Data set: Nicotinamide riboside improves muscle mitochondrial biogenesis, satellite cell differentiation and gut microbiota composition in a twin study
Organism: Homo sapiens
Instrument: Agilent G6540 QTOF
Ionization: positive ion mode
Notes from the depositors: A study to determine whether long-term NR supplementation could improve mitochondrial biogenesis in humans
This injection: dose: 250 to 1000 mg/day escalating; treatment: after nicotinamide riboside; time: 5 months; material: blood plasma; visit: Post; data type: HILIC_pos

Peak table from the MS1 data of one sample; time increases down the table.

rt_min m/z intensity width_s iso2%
6.42 1058.009 6.0e2 4 -
6.42 1404.013 4.6e2 4 -
6.42 689.010 4.3e2 5 -
6.42 785.953 4.3e2 5 -
6.42 279.156 4.1e2 6 -
6.43 345.021 1.7e3 7 -
6.43 1036.027 1.6e3 4 -
6.43 222.113 1.2e3 20 -
6.43 786.601 1.1e3 5 29
6.43 302.020 9.9e2 5 -
6.43 1035.022 9.7e2 2 -
6.43 662.500 8.3e2 12 -
6.43 1091.946 8.2e2 4 51
6.43 244.192 8.2e2 11 -
6.43 199.133 8.1e2 4 -
6.43 786.951 7.4e2 6 -
6.43 308.293 7.3e2 31 -
6.43 157.060 6.2e2 13 -
6.43 481.982 5.7e2 7 -
6.43 1434.955 5.6e2 4 -
6.43 729.971 5.4e2 6 -
6.43 1439.958 4.6e2 2 -
6.43 1113.931 4.2e2 6 -
6.44 714.000 1.9e3 7 -
6.44 487.949 1.6e3 7 -
6.44 712.997 1.0e3 4 -
6.44 132.066 8.9e2 4 -
6.44 150.076 8.1e2 3 -
6.44 787.946 7.9e2 7 -
6.44 1090.945 7.3e2 4 -
6.44 237.169 7.0e2 6 -
6.44 1074.974 5.5e2 4 -
6.44 644.492 5.0e2 42 -
6.44 243.135 4.6e2 4 -
6.44 746.946 4.2e2 5 -
6.44 466.009 4.2e2 6 -
6.44 300.201 4.0e2 7 -
6.45 728.962 4.1e2 4 -
6.47 368.999 2.1e3 9 -
6.47 781.638 1.3e3 42 -
6.47 787.955 8.9e2 6 -
6.47 584.473 7.0e2 21 -
6.47 730.972 6.8e2 5 -
6.47 527.963 5.1e2 9 -
6.47 377.324 4.9e2 4 -
6.48 104.071 1.4e3 19 -
6.48 754.618 9.9e2 32 -
6.48 389.971 8.1e2 2 -
6.48 381.986 8.0e2 7 -
6.48 538.537 5.1e2 29 -
6.48 180.086 4.5e2 6 -
6.49 526.431 1.6e3 73 -
6.49 794.651 6.1e2 18 -
6.49 210.160 4.7e2 12 -
6.49 181.168 4.6e2 5 -
6.49 316.320 4.5e2 10 -
6.50 367.991 1.5e3 9 -
6.50 372.187 9.3e2 11 -
6.50 256.265 4.0e2 4 -
6.51 468.389 1.4e3 47 -
6.51 168.122 5.5e2 6 -
6.51 541.452 4.3e2 12 -
6.52 394.165 7.1e2 9 -
6.52 232.015 4.6e2 3 -
6.52 74.096 4.0e2 6 -
6.53 150.112 6.7e2 4 -
6.53 114.065 5.2e2 13 -
6.54 521.105 8.1e2 2 -
6.54 116.071 7.5e2 8 -
6.54 84.044 7.2e2 4 -
6.54 522.113 6.7e2 3 -
6.54 109.076 6.4e2 25 -
6.54 322.285 5.0e2 18 -
6.54 325.200 4.0e2 10 -
6.55 113.071 1.2e3 3 -
6.55 239.148 8.4e2 10 -
6.55 336.316 5.8e2 4 -
6.55 114.092 4.9e2 9 -
6.55 273.039 4.7e2 6 -
6.55 115.086 4.1e2 10 -
6.56 658.511 6.0e2 4 -
6.56 153.139 4.6e2 9 -
6.56 437.345 4.1e2 16 -
6.57 223.989 1.0e3 21 -
6.57 169.097 4.3e2 7 -
6.57 131.162 4.1e2 6 -
6.58 164.092 7.3e2 3 -
6.58 148.114 6.5e2 14 -
6.58 279.159 5.8e2 7 -
6.58 272.233 5.0e2 9 -
6.59 351.331 5.3e2 16 -
6.59 365.105 4.2e2 7 -
6.60 139.123 1.1e3 9 -
6.60 141.101 4.7e2 6 -
6.60 89.060 4.2e2 5 -
6.61 225.132 7.6e2 22 -
6.61 141.065 4.6e2 9 -
6.61 615.490 4.2e2 3 -
6.62 540.446 8.7e2 29 -
6.62 90.935 7.8e2 5 -
6.62 168.076 5.5e2 5 -
6.62 312.920 4.7e2 16 -
6.62 125.091 4.6e2 7 -
6.64 244.192 9.5e2 4 -
6.64 421.998 5.9e2 13 -
6.64 182.961 5.3e2 25 -
6.64 424.974 5.3e2 5 -
6.64 688.522 4.2e2 6 -
6.65 398.978 8.7e2 10 -
6.65 146.081 4.3e2 5 -
6.66 284.295 1.4e3 38 -
6.66 234.999 5.2e2 8 -
6.66 707.491 5.2e2 33 -
6.66 170.128 4.0e2 8 -
6.67 419.998 1.4e3 12 -
6.67 436.342 9.6e2 19 -
6.67 145.076 4.5e2 12 -
6.68 423.999 6.2e2 11 -
6.68 416.213 5.0e2 3 -
6.68 497.421 4.4e2 12 -
6.68 111.055 4.2e2 4 -
6.69 237.170 6.0e2 9 -
6.69 123.055 4.7e2 15 -
6.69 300.200 4.2e2 10 -
6.69 196.145 3.9e2 6 -
6.70 420.999 5.7e2 11 -
6.70 311.313 5.1e2 19 -
6.71 184.143 7.7e2 7 -
6.71 150.113 5.1e2 4 -
6.71 155.081 4.0e2 12 -
6.73 189.088 7.9e2 4 -
6.73 662.500 4.8e2 18 -
6.73 322.286 4.7e2 4 -
6.73 282.279 4.5e2 10 -
6.74 157.061 4.1e2 16 -
6.75 595.044 6.5e2 2 -
6.75 336.315 5.8e2 4 -
6.75 237.230 5.2e2 9 -
6.75 203.063 5.1e2 13 -
6.75 146.079 4.4e2 7 -
6.75 382.926 4.0e2 10 -
6.76 279.162 6.5e2 6 -
6.76 181.132 4.9e2 12 -
6.76 165.112 4.5e2 5 -
6.77 537.535 1.1e3 66 -
6.77 226.179 5.4e2 4 -
6.77 125.072 4.8e2 7 -
6.77 372.187 4.2e2 9 -
6.78 138.057 4.6e2 7 -
6.80 336.324 7.7e2 6 -
6.80 147.983 5.6e2 23 -
6.81 380.339 8.0e2 18 -
6.82 600.469 6.4e2 23 -
6.82 422.346 4.3e2 8 -
6.83 143.117 8.0e2 9 -
6.84 167.013 1.4e3 22 -
6.84 219.098 7.0e2 2 -
6.84 256.263 5.6e2 6 -
6.84 235.000 5.3e2 9 -
6.85 384.402 5.6e2 13 -
6.85 600.472 4.8e2 9 -
6.85 312.921 4.6e2 11 -
6.85 333.297 4.2e2 15 -
6.85 152.070 4.1e2 6 -
6.86 175.144 1.5e3 3 -
6.86 168.122 8.9e2 17 -
6.86 212.143 7.9e2 15 -
6.86 336.321 5.5e2 8 -
6.86 223.217 4.1e2 7 -
6.87 384.347 9.5e2 54 -
6.87 644.498 6.0e2 5 -
6.87 377.326 5.8e2 24 -
6.87 226.181 5.0e2 4 -
6.87 391.335 4.2e2 5 -
6.88 395.355 6.0e2 31 -
6.89 125.986 1.3e3 12 -
6.89 243.287 4.9e2 16 -
6.89 571.461 4.8e2 13 -
6.90 272.234 4.5e2 3 -
6.90 168.126 4.0e2 6 -
6.91 394.167 7.3e2 6 -
6.91 251.185 7.3e2 13 -
6.91 425.366 5.2e2 9 -
6.91 300.896 4.3e2 6 -
6.92 300.204 6.0e2 13 -
6.92 413.269 4.2e2 6 -
6.92 381.339 4.2e2 5 -
6.92 374.362 4.1e2 6 -
6.93 244.192 8.9e2 9 -
6.93 229.199 5.3e2 19 -
6.93 114.066 4.0e2 4 -
6.94 530.791 1.8e3 7 -
6.94 172.956 5.6e2 9 -
6.94 62.929 5.1e2 6 -
6.94 193.144 5.0e2 6 -
6.94 333.300 4.9e2 6 -
6.94 416.211 4.4e2 7 -
6.95 308.294 9.0e2 11 -
6.95 662.498 4.1e2 9 -
6.96 380.335 7.2e2 9 -
